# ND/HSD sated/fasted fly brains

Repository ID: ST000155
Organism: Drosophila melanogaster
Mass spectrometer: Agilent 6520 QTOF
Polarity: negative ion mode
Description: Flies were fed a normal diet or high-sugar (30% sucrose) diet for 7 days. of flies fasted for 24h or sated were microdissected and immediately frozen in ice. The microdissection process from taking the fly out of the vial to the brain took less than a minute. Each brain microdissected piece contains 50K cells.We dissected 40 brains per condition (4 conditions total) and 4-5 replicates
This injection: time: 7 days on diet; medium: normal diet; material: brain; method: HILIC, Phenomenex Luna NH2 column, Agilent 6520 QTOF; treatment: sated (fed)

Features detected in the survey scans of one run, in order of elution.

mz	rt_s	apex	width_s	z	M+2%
135.971	414	8.6e2	26	-	-
335.053	415	1.6e3	9	-	-
741.182	415	1.5e3	53	-	-
513.144	416	2.0e3	46	-	-
281.986	416	1.1e3	32	-	-
135.033	416	7.3e2	12	-	-
423.108	417	1.6e3	15	-	-
235.181	417	9.2e2	86	-	-
743.171	418	1.0e3	58	-	-
361.112	418	9.9e2	11	-	-
564.098	418	8.9e2	6	-	-
677.194	418	7.2e2	17	-	-
249.028	419	1.3e3	7	-	-
461.038	419	8.7e2	9	-	-
71.014	419	8.2e2	9	-	-
505.045	419	6.8e2	32	-	-
706.208	420	1.5e3	52	-	-
344.119	420	1.2e3	26	-	-
344.259	420	9.2e2	9	-	-
530.111	420	8.5e2	35	-	-
320.079	420	8.2e2	37	-	-
212.072	420	7.5e2	23	-	-
691.210	421	1.4e3	61	-	-
204.011	421	8.6e2	37	-	-
417.037	421	8.1e2	15	-	-
958.972	421	7.7e2	109	-	-
534.123	422	1.3e3	62	-	-
722.183	422	1.1e3	52	1	-
564.103	422	9.1e2	9	-	-
361.118	422	8.9e2	23	-	-
683.450	422	7.4e2	7	-	-
100.040	423	1.5e3	47	-	-
661.192	423	1.1e3	33	-	-
677.171	423	7.9e2	20	-	-
499.107	423	7.7e2	30	-	-
997.014	424	1.2e3	156	-	-
548.117	425	1.6e3	46	-	-
727.184	425	1.3e3	46	-	-
387.114	426	1.3e3	27	-	-
210.913	426	7.2e2	9	-	-
446.035	426	6.7e2	11	-	-
448.036	427	1.1e3	26	-	-
261.055	427	8.0e2	14	-	-
230.046	428	1.9e3	55	-	-
267.161	428	7.6e2	25	-	-
499.111	429	8.4e2	12	-	-
529.122	429	7.1e2	15	-	-
345.086	431	7.0e2	20	-	-
423.107	432	2.1e3	22	-	-
439.074	432	9.1e2	15	-	-
359.967	432	8.0e2	38	-	-
550.105	433	1.5e3	32	-	-
374.125	433	1.3e3	8	-	-
516.113	434	8.1e2	17	-	-
461.043	436	1.1e3	58	-	-
174.953	436	1.0e3	9	-	-
177.039	436	8.0e2	23	-	-
225.070	437	6.7e2	9	-	-
185.154	438	2.0e3	33	-	-
281.988	438	1.2e3	28	-	-
194.940	438	7.0e2	7	-	-
483.131	439	1.8e3	45	-	-
154.049	440	1.2e3	26	-	-
339.230	440	6.9e2	22	-	-
381.084	441	2.1e3	20	-	-
421.039	441	1.7e3	89	-	-
374.127	441	1.3e3	9	-	-
176.981	442	7.5e2	25	-	-
455.061	442	7.1e2	31	-	-
743.540	444	1.1e3	89	-	-
135.969	444	7.7e2	8	-	-
194.937	445	8.2e2	27	-	-
286.190	445	7.9e2	23	-	-
204.081	446	1.2e3	8	-	-
228.202	447	7.7e2	17	-	-
322.008	448	2.0e3	103	1	-
423.041	449	1.5e3	16	-	-
258.920	449	1.2e3	105	-	-
232.027	449	9.2e2	34	-	-
256.235	449	7.9e2	26	-	-
228.204	450	7.4e2	23	-	-
130.088	451	1.2e3	38	-	-
293.176	453	1.2e3	18	-	-
729.562	453	9.2e2	35	-	-
417.043	453	8.6e2	18	-	-
233.042	454	7.0e2	19	-	-
210.918	455	1.1e3	8	-	-
439.076	455	9.3e2	7	-	-
176.044	456	1.8e3	118	-	-
431.155	456	7.2e2	22	-	-
423.100	457	1.6e3	24	-	-
177.044	457	1.0e3	10	-	-
423.039	458	1.3e3	9	-	-
285.098	459	2.1e3	111	-	-
270.879	459	7.8e2	10	-	-
176.984	459	7.7e2	13	-	-
206.002	460	1.4e3	52	-	-
156.945	461	9.5e2	35	-	-
423.105	462	1.3e3	8	-	-
176.980	462	1.1e3	8	-	-
